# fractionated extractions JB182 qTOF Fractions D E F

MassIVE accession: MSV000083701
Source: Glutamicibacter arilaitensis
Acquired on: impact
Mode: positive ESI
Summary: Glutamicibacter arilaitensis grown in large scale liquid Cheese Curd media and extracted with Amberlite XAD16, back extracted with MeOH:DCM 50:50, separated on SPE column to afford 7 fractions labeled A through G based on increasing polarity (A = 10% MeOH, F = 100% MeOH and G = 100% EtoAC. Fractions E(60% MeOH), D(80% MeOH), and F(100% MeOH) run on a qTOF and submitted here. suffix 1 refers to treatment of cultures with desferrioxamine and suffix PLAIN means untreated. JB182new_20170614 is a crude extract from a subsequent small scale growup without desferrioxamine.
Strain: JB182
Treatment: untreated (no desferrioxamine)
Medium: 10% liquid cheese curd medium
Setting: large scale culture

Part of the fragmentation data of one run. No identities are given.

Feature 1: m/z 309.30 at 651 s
309.27 254
306.82 239
296.42 76
293.11 161
291.65 362
291.16 999
290.13 166
289.07 497
282.12 54
281.36 136
280.89 63
280.02 239
278.95 339
277.18 204
275.24 43
273.14 43
271.30 177
265.09 482
263.37 45
261.03 76
255.26 22
254.02 53
253.25 109
252.88 460
251.26 379
249.15 133
245.02 151
243.17 47
234.05 22
233.02 103
225.10 313
221.96 128
221.06 760
218.95 136
210.96 457
207.12 88

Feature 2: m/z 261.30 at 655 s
261.29 67
259.12 86
257.12 112
249.83 42
246.85 44
246.16 124
245.33 113
243.97 53
243.40 77
243.14 850
242.00 647
241.14 999
233.15 285
231.95 98
231.26 383
228.12 64
222.86 160
218.70 21
217.92 29
217.22 140
215.95 36
215.14 437
212.13 40
205.14 341
204.06 130
202.82 125
201.09 519
200.59 154

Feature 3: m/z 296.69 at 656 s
279.22 575
278.20 521
277.20 999
261.16 40
259.11 25
251.09 56
241.18 23
229.39 24
222.13 30
221.04 46
217.01 52
209.17 33
201.02 30

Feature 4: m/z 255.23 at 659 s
255.00 81
252.85 24
241.84 34
240.95 41
238.06 161
237.17 999
236.07 30
235.09 565
232.72 93
227.20 29
226.44 70
225.11 80
223.05 96
220.97 140
219.20 419
217.28 330
212.98 77
208.90 239
207.03 223
200.05 131

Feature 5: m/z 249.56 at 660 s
249.68 102
232.10 38
231.09 999
230.05 94
229.02 35
221.22 30
219.15 33
214.16 119
213.44 33
213.06 209
205.55 21
205.07 51
203.12 119

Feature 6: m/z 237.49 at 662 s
235.15 43
227.21 34
225.05 32
220.90 65
219.95 34
219.13 619
218.09 74
216.95 59
213.07 23
209.99 37
209.06 999
207.09 21
203.13 36
201.07 241

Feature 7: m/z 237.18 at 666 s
226.95 50
225.96 46
219.94 84
219.16 637
217.98 47
217.09 553
210.08 94
209.06 999
206.95 139
201.15 120

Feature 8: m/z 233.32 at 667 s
219.63 421
217.07 72
216.35 438
215.10 999
213.92 948
213.00 589
209.80 26
207.10 37
205.02 466
204.09 574
202.94 233

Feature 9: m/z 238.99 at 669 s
223.98 21
223.05 42
222.24 54
221.07 336
220.04 76
219.09 304
212.22 21
210.11 77
209.08 999
203.03 38
201.06 103

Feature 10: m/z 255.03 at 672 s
255.09 115
243.52 23
242.99 190
241.32 64
239.12 21
237.43 96
237.10 737
236.06 205
235.03 999
229.52 44
227.12 22
226.15 21
225.09 170
221.14 159
219.11 236
217.16 383
211.01 71
210.06 20
209.25 62
207.11 95
202.93 112

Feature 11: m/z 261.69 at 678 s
261.59 27
259.61 75
259.03 105
246.82 69
245.11 106
243.05 491
242.16 178
240.75 40
239.22 75
234.16 124
224.93 91
220.98 56
219.92 56
217.86 44
217.13 999
215.04 230
213.84 38
206.22 60
201.92 320

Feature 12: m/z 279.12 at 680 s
274.98 21
271.97 31
268.92 32
261.20 109
260.23 41
259.19 190
257.25 34
243.37 138
241.15 69
236.22 27
233.09 25
231.15 37
223.05 33
221.97 27
221.08 114
219.94 28
219.02 999
209.15 37
206.87 29
205.07 82
204.34 22
201.05 189
